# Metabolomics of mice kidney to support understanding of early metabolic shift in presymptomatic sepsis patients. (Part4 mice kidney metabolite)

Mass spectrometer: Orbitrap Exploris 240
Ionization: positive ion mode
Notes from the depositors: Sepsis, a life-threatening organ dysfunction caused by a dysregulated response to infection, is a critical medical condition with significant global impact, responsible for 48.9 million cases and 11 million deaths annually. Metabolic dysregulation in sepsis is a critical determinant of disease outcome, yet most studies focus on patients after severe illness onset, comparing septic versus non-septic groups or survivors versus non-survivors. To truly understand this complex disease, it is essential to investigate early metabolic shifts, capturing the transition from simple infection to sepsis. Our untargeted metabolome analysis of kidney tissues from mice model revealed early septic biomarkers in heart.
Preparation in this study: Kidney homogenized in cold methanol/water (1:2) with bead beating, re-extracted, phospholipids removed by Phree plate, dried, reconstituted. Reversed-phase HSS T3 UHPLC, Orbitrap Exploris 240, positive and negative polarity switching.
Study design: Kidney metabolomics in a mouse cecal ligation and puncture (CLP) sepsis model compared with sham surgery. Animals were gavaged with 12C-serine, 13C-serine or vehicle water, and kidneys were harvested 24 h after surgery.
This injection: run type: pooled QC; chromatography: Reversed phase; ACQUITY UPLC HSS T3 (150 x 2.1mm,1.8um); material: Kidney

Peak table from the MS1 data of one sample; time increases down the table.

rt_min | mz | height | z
6.33 | 612.845 | 6.7e5 | -
6.33 | 687.033 | 6.1e5 | 3
6.33 | 289.116 | 5.1e5 | -
6.33 | 834.176 | 3.4e5 | -
6.33 | 878.813 | 3.1e5 | 3
6.33 | 390.211 | 3.0e5 | -
6.33 | 104.071 | 2.9e5 | -
6.33 | 606.790 | 2.8e5 | -
6.33 | 509.276 | 2.8e5 | -
6.33 | 322.174 | 2.6e5 | -
6.34 | 467.287 | 1.7e6 | 1
6.34 | 295.165 | 1.4e6 | -
6.34 | 898.833 | 1.3e6 | -
6.34 | 898.632 | 1.2e6 | -
6.34 | 899.033 | 9.4e5 | -
6.34 | 898.432 | 8.6e5 | -
6.34 | 452.730 | 8.5e5 | 2
6.34 | 593.780 | 8.0e5 | -
6.34 | 353.722 | 4.1e5 | -
6.34 | 866.687 | 3.5e5 | -
6.34 | 183.102 | 3.2e5 | -
6.34 | 662.626 | 2.9e5 | -
6.34 | 898.231 | 2.8e5 | -
6.35 | 130.159 | 2.1e6 | -
6.35 | 678.339 | 1.0e6 | 2
6.35 | 557.950 | 9.4e5 | 3
6.35 | 459.941 | 8.2e5 | 3
6.35 | 292.129 | 8.0e5 | -
6.35 | 172.133 | 3.2e5 | -
6.35 | 633.678 | 3.2e5 | 3
6.35 | 418.265 | 2.7e5 | -
6.35 | 199.144 | 2.7e5 | -
6.36 | 441.264 | 2.1e6 | 2
6.36 | 573.814 | 1.8e6 | 2
6.36 | 460.241 | 1.6e6 | -
6.36 | 327.202 | 1.5e6 | -
6.36 | 590.334 | 1.1e6 | 3
6.36 | 726.895 | 1.0e6 | 2
6.36 | 452.255 | 1.0e6 | -
6.36 | 467.734 | 7.4e5 | 2
6.36 | 482.223 | 6.6e5 | -
6.36 | 821.445 | 6.4e5 | 2
6.36 | 503.325 | 5.4e5 | -
6.36 | 187.108 | 4.7e5 | -
6.36 | 435.264 | 4.4e5 | -
6.36 | 521.264 | 4.0e5 | -
6.36 | 407.767 | 3.8e5 | -
6.36 | 343.216 | 3.6e5 | -
6.36 | 202.107 | 2.6e5 | -
6.36 | 737.884 | 2.6e5 | 2
6.37 | 299.700 | 1.8e6 | 2
6.37 | 627.839 | 1.8e6 | -
6.37 | 627.591 | 1.7e6 | 2
6.37 | 522.291 | 1.3e6 | 3
6.37 | 627.340 | 1.3e6 | -
6.37 | 620.375 | 7.6e5 | -
6.37 | 319.140 | 7.3e5 | -
6.37 | 657.430 | 6.0e5 | -
6.37 | 424.231 | 6.0e5 | -
6.37 | 563.851 | 5.8e5 | -
6.37 | 855.418 | 5.8e5 | -
6.37 | 836.117 | 5.8e5 | 3
6.37 | 547.966 | 5.7e5 | 3
6.37 | 855.218 | 5.0e5 | -
6.37 | 593.317 | 4.9e5 | 2
6.37 | 564.986 | 4.2e5 | -
6.37 | 418.891 | 4.0e5 | 3
6.37 | 561.958 | 3.8e5 | 3
6.37 | 447.270 | 3.8e5 | -
6.37 | 595.006 | 3.6e5 | -
6.37 | 806.914 | 3.4e5 | -
6.37 | 474.293 | 3.4e5 | -
6.37 | 401.240 | 3.4e5 | -
6.37 | 395.727 | 3.4e5 | 2
6.37 | 250.681 | 3.2e5 | -
6.37 | 820.802 | 3.1e5 | -
6.37 | 472.264 | 2.9e5 | -
6.37 | 395.227 | 2.7e5 | -
6.38 | 483.293 | 1.2e6 | -
6.38 | 272.186 | 1.1e6 | -
6.38 | 329.150 | 1.1e6 | -
6.38 | 404.193 | 1.0e6 | -
6.38 | 507.267 | 1.0e6 | 2
6.38 | 654.786 | 9.0e5 | 2
6.38 | 333.156 | 9.0e5 | -
6.38 | 287.137 | 8.6e5 | -
6.38 | 617.389 | 8.2e5 | -
6.38 | 261.127 | 7.9e5 | -
6.38 | 617.638 | 6.5e5 | -
6.38 | 373.245 | 6.2e5 | -
6.38 | 346.180 | 5.2e5 | -
6.38 | 617.138 | 4.5e5 | -
6.38 | 387.224 | 4.3e5 | -
6.38 | 424.482 | 4.2e5 | -
6.38 | 253.164 | 4.1e5 | -
6.38 | 604.346 | 4.1e5 | -
6.38 | 659.720 | 4.1e5 | -
6.38 | 534.789 | 4.1e5 | 2
6.38 | 757.382 | 3.3e5 | -
6.38 | 708.394 | 3.0e5 | -
6.38 | 822.848 | 2.5e5 | -
6.38 | 375.224 | 2.4e5 | -
6.40 | 366.202 | 1.5e6 | 1
6.40 | 332.218 | 1.1e6 | -
6.40 | 476.238 | 1.1e6 | -
6.40 | 475.988 | 1.1e6 | 2
6.40 | 505.256 | 9.9e5 | 3
6.40 | 393.746 | 9.2e5 | -
6.40 | 354.200 | 7.2e5 | -
6.40 | 628.692 | 4.9e5 | -
6.40 | 950.970 | 4.6e5 | 2
6.40 | 641.643 | 3.8e5 | 3
6.40 | 388.185 | 3.2e5 | -
6.40 | 318.203 | 3.1e5 | -
6.40 | 629.026 | 2.7e5 | -
6.41 | 379.222 | 1.3e6 | -
6.41 | 610.636 | 9.6e5 | 3
6.41 | 576.827 | 9.1e5 | 2
6.41 | 629.818 | 8.0e5 | 2
6.41 | 295.129 | 6.4e5 | -
6.41 | 721.140 | 6.3e5 | -
6.41 | 163.075 | 5.2e5 | -
6.41 | 384.887 | 5.0e5 | -
6.41 | 532.778 | 4.7e5 | -
6.41 | 720.640 | 3.6e5 | -
6.41 | 421.281 | 3.4e5 | -
6.41 | 711.873 | 3.4e5 | -
6.42 | 276.134 | 1.4e6 | -
6.42 | 621.289 | 9.0e5 | -
6.42 | 485.810 | 8.9e5 | -
6.42 | 720.889 | 6.6e5 | 2
6.42 | 490.287 | 5.8e5 | -
6.42 | 620.645 | 5.8e5 | 2
6.42 | 675.360 | 5.7e5 | -
6.42 | 627.320 | 5.4e5 | 3
6.42 | 512.945 | 3.8e5 | 3
6.42 | 594.319 | 3.2e5 | -
6.42 | 336.192 | 2.9e5 | -
6.42 | 827.186 | 2.6e5 | -
6.42 | 628.323 | 2.5e5 | -
6.43 | 579.293 | 1.4e6 | 2
6.43 | 402.233 | 1.3e6 | -
6.43 | 306.145 | 1.2e6 | -
6.43 | 464.287 | 7.5e5 | -
6.43 | 805.474 | 5.7e5 | 2
6.43 | 660.332 | 5.5e5 | -
6.43 | 701.421 | 3.9e5 | -
6.43 | 497.739 | 3.5e5 | -
6.43 | 524.599 | 3.2e5 | 3
6.44 | 780.947 | 1.7e6 | 2
6.44 | 474.329 | 1.7e6 | -
6.44 | 346.216 | 1.3e6 | -
6.44 | 105.033 | 1.2e6 | -
6.44 | 638.988 | 1.2e6 | 3
6.44 | 180.066 | 9.8e5 | -
6.44 | 701.912 | 7.8e5 | 2
6.44 | 474.260 | 7.6e5 | 2
6.44 | 525.970 | 6.3e5 | -
6.44 | 736.076 | 5.6e5 | 3
6.44 | 844.131 | 5.3e5 | -
6.44 | 679.672 | 4.6e5 | -
6.44 | 520.255 | 4.5e5 | -
6.44 | 407.229 | 4.3e5 | -
6.44 | 703.378 | 3.9e5 | -
6.44 | 559.650 | 3.5e5 | -
6.44 | 584.345 | 3.3e5 | -
6.44 | 771.460 | 2.7e5 | -
6.44 | 430.210 | 2.5e5 | -
6.45 | 504.510 | 2.0e6 | -
6.45 | 324.190 | 1.6e6 | 1
6.45 | 564.343 | 1.6e6 | 3
6.45 | 504.260 | 1.3e6 | 2
6.45 | 213.160 | 1.1e6 | -
6.45 | 778.937 | 8.5e5 | 2
6.45 | 423.759 | 7.2e5 | -
6.45 | 613.331 | 5.8e5 | 2
6.45 | 794.909 | 5.7e5 | 2
6.45 | 528.291 | 5.1e5 | -
6.45 | 657.633 | 4.9e5 | -
6.45 | 530.274 | 4.6e5 | 3
6.45 | 519.628 | 4.5e5 | -
6.45 | 724.631 | 4.4e5 | -
6.45 | 515.282 | 3.8e5 | -
6.45 | 531.806 | 3.8e5 | -
6.45 | 774.965 | 3.4e5 | -
6.45 | 579.324 | 3.4e5 | -
6.45 | 728.364 | 3.2e5 | -
6.45 | 526.304 | 2.5e5 | -
6.46 | 281.150 | 1.8e6 | -
6.46 | 272.089 | 1.6e6 | -
6.46 | 583.378 | 6.9e5 | 2
6.46 | 609.333 | 5.8e5 | -
6.46 | 202.180 | 5.1e5 | -
6.46 | 620.316 | 4.9e5 | -
6.46 | 334.140 | 4.5e5 | -
6.46 | 596.834 | 4.5e5 | -
6.46 | 686.390 | 4.2e5 | 2
6.46 | 198.112 | 4.1e5 | -
6.46 | 724.381 | 3.9e5 | -
6.46 | 184.097 | 3.8e5 | -
6.46 | 545.291 | 3.0e5 | -
6.47 | 687.378 | 1.1e6 | 2
6.47 | 678.110 | 8.8e5 | 2
6.47 | 458.588 | 6.6e5 | 3
6.47 | 316.223 | 6.0e5 | -
6.47 | 745.393 | 5.4e5 | -
6.47 | 419.244 | 5.0e5 | -
6.47 | 664.303 | 4.4e5 | 2
6.47 | 850.431 | 4.3e5 | 2
6.47 | 750.385 | 4.2e5 | -
6.47 | 761.434 | 4.0e5 | -
6.47 | 805.164 | 3.9e5 | -
6.47 | 749.040 | 3.7e5 | 3
6.47 | 696.372 | 3.5e5 | -
6.47 | 618.346 | 3.1e5 | -
6.47 | 421.256 | 2.4e5 | -
6.48 | 567.290 | 2.1e6 | 3
6.48 | 450.761 | 1.9e6 | 2
6.48 | 784.083 | 1.8e6 | 3
6.48 | 249.127 | 1.7e6 | -
6.48 | 267.168 | 1.5e6 | -
6.48 | 595.664 | 1.4e6 | 3
6.48 | 573.817 | 1.4e6 | 2
6.48 | 86.096 | 1.2e6 | -
6.48 | 676.682 | 1.1e6 | 3
6.48 | 588.565 | 1.1e6 | -
6.48 | 588.314 | 9.6e5 | -
6.48 | 346.137 | 8.0e5 | -
6.48 | 371.228 | 7.6e5 | -
6.48 | 324.156 | 7.5e5 | -
6.48 | 474.292 | 6.3e5 | -
6.48 | 587.844 | 6.3e5 | -
6.48 | 359.229 | 5.5e5 | -
6.48 | 477.270 | 4.3e5 | -
6.48 | 508.265 | 2.9e5 | -
6.48 | 598.835 | 2.7e5 | -
6.48 | 389.588 | 2.6e5 | -
6.49 | 430.262 | 1.0e6 | 2
6.49 | 334.179 | 7.9e5 | -
6.49 | 117.070 | 6.2e5 | -
6.49 | 649.869 | 5.8e5 | 2
6.49 | 205.083 | 4.3e5 | -
6.49 | 841.424 | 4.0e5 | 3
6.49 | 356.161 | 4.0e5 | -
6.49 | 637.355 | 3.8e5 | -
6.49 | 575.807 | 3.4e5 | -
6.49 | 604.318 | 2.8e5 | -
6.51 | 569.377 | 1.1e6 | -
6.51 | 308.161 | 1.0e6 | -
6.51 | 683.855 | 9.7e5 | 2
6.51 | 285.124 | 8.6e5 | -
6.51 | 330.143 | 7.7e5 | -
6.51 | 430.244 | 6.2e5 | -
6.51 | 839.004 | 5.4e5 | 2
6.51 | 470.297 | 4.7e5 | -
6.51 | 781.149 | 3.8e5 | 3
6.51 | 480.290 | 3.1e5 | -
6.51 | 316.127 | 3.1e5 | -
6.51 | 625.844 | 3.1e5 | 2
6.52 | 492.818 | 2.0e6 | 2
6.52 | 616.331 | 1.9e6 | 1
6.52 | 309.145 | 8.5e5 | -
6.52 | 822.776 | 7.3e5 | 3
6.52 | 584.310 | 6.2e5 | 2
6.52 | 317.147 | 6.1e5 | -
6.52 | 782.149 | 4.9e5 | -
6.52 | 798.947 | 3.8e5 | -
6.52 | 808.420 | 3.6e5 | -
6.52 | 726.763 | 3.1e5 | 3
6.53 | 409.724 | 1.6e6 | 2
6.53 | 533.349 | 1.2e6 | 2
6.53 | 636.357 | 1.0e6 | 3
6.53 | 529.302 | 1.0e6 | -
6.53 | 316.212 | 9.6e5 | -
6.53 | 288.192 | 9.4e5 | -
6.53 | 603.001 | 9.0e5 | 3
6.53 | 401.287 | 8.9e5 | -
6.53 | 166.086 | 7.6e5 | -
6.53 | 446.260 | 7.5e5 | -
6.53 | 745.926 | 7.3e5 | 2
6.53 | 335.716 | 6.7e5 | -
6.53 | 586.300 | 5.9e5 | 2
6.53 | 174.149 | 5.7e5 | -
6.53 | 72.081 | 5.6e5 | -
6.53 | 130.086 | 4.4e5 | -
6.53 | 310.174 | 4.4e5 | -
6.53 | 414.248 | 4.1e5 | -
6.53 | 185.128 | 4.1e5 | -
6.53 | 541.608 | 3.8e5 | -
6.53 | 811.909 | 3.0e5 | -
6.53 | 818.444 | 3.0e5 | -
6.54 | 297.127 | 1.4e6 | -
6.54 | 657.431 | 1.3e6 | -
6.54 | 491.251 | 1.1e6 | -
6.54 | 366.202 | 8.9e5 | -
6.54 | 526.961 | 8.7e5 | 3
6.54 | 497.620 | 8.4e5 | 3
6.54 | 534.296 | 7.8e5 | -
6.54 | 660.602 | 7.8e5 | -
6.54 | 484.276 | 7.5e5 | 3
6.54 | 660.353 | 6.2e5 | 2
6.54 | 587.683 | 6.1e5 | -
6.54 | 673.358 | 6.0e5 | 2
6.54 | 486.256 | 6.0e5 | -
6.54 | 578.953 | 5.7e5 | 3
6.54 | 388.184 | 5.5e5 | -
6.54 | 508.238 | 4.7e5 | -
6.54 | 725.909 | 4.5e5 | 2
6.54 | 880.466 | 4.1e5 | -
6.54 | 612.341 | 3.4e5 | -
6.54 | 477.768 | 3.3e5 | -
6.54 | 625.341 | 3.2e5 | -
6.54 | 501.247 | 2.7e5 | -
6.54 | 90.055 | 2.6e5 | -
6.54 | 478.018 | 2.4e5 | -
6.55 | 256.166 | 1.2e6 | -
6.55 | 257.150 | 1.2e6 | -
6.55 | 601.288 | 9.1e5 | 2
6.55 | 682.380 | 7.0e5 | 2
6.55 | 681.674 | 6.6e5 | 3
6.55 | 700.901 | 6.0e5 | 2
6.55 | 682.130 | 5.0e5 | 2
6.55 | 665.016 | 4.8e5 | -
6.55 | 659.033 | 4.6e5 | -
6.55 | 679.413 | 3.9e5 | -
6.55 | 909.504 | 3.3e5 | -
6.55 | 665.687 | 2.6e5 | -
6.56 | 782.931 | 1.9e6 | 2
6.56 | 554.539 | 1.1e6 | 2
6.56 | 580.293 | 9.9e5 | 3
6.56 | 345.213 | 8.3e5 | -
6.56 | 554.288 | 8.3e5 | 2
6.56 | 503.325 | 8.2e5 | -
6.56 | 369.153 | 8.0e5 | -
6.56 | 488.308 | 7.8e5 | -
6.56 | 690.383 | 7.1e5 | -
6.56 | 690.132 | 6.6e5 | -
6.56 | 409.242 | 5.7e5 | -
6.56 | 563.833 | 5.3e5 | -
6.56 | 252.166 | 4.9e5 | -
6.56 | 689.881 | 4.1e5 | -
6.56 | 417.169 | 2.9e5 | -
6.56 | 919.838 | 2.6e5 | -
6.57 | 132.102 | 1.8e6 | -
6.57 | 478.272 | 1.6e6 | 2
6.57 | 253.152 | 1.5e6 | -
6.57 | 651.917 | 1.2e6 | 2
6.57 | 434.947 | 1.1e6 | 3
6.57 | 364.227 | 9.6e5 | 2
6.57 | 347.172 | 9.1e5 | -
6.57 | 620.339 | 8.5e5 | 2
6.57 | 716.642 | 7.1e5 | -
6.57 | 594.351 | 6.2e5 | -
6.57 | 764.793 | 4.9e5 | -
6.57 | 575.323 | 4.3e5 | -
6.57 | 573.847 | 3.6e5 | -
6.57 | 364.188 | 2.9e5 | -
6.58 | 260.161 | 2.0e6 | -
6.58 | 578.359 | 1.8e6 | 2
6.58 | 509.201 | 1.7e6 | -
6.58 | 332.218 | 1.6e6 | -
6.58 | 282.143 | 1.2e6 | -
6.58 | 487.219 | 1.1e6 | -
6.58 | 874.831 | 1.1e6 | -
6.58 | 775.407 | 1.1e6 | 3
6.58 | 697.705 | 9.9e5 | 3
6.58 | 729.194 | 7.3e5 | -
6.58 | 875.233 | 6.5e5 | -
6.58 | 743.721 | 6.3e5 | -
6.58 | 354.200 | 5.7e5 | -
6.58 | 667.342 | 5.2e5 | -
6.58 | 729.027 | 5.2e5 | -
6.58 | 582.057 | 4.5e5 | -
6.58 | 120.081 | 4.2e5 | -
6.58 | 582.307 | 3.9e5 | -
6.58 | 201.123 | 3.8e5 | -
6.58 | 568.776 | 3.5e5 | -
6.58 | 688.133 | 3.3e5 | -
6.58 | 327.138 | 3.2e5 | -
6.58 | 540.261 | 2.6e5 | -
6.59 | 703.900 | 2.0e6 | 2
6.59 | 558.832 | 1.1e6 | 2
6.59 | 741.463 | 1.1e6 | 1
6.59 | 469.602 | 1.1e6 | -
6.59 | 295.165 | 1.0e6 | -
6.59 | 651.706 | 9.9e5 | 3
6.59 | 875.032 | 8.9e5 | -
6.59 | 738.400 | 8.1e5 | -
6.59 | 874.631 | 7.7e5 | -
6.59 | 738.650 | 6.8e5 | -
6.59 | 636.367 | 6.6e5 | 3
6.59 | 377.185 | 6.5e5 | -
6.59 | 694.720 | 6.2e5 | 3
6.59 | 542.799 | 6.2e5 | -
6.59 | 514.372 | 5.1e5 | -
6.59 | 553.839 | 4.6e5 | -
6.59 | 399.260 | 4.4e5 | -
6.59 | 417.235 | 4.2e5 | -
6.59 | 654.361 | 4.1e5 | -
6.59 | 738.903 | 3.4e5 | -
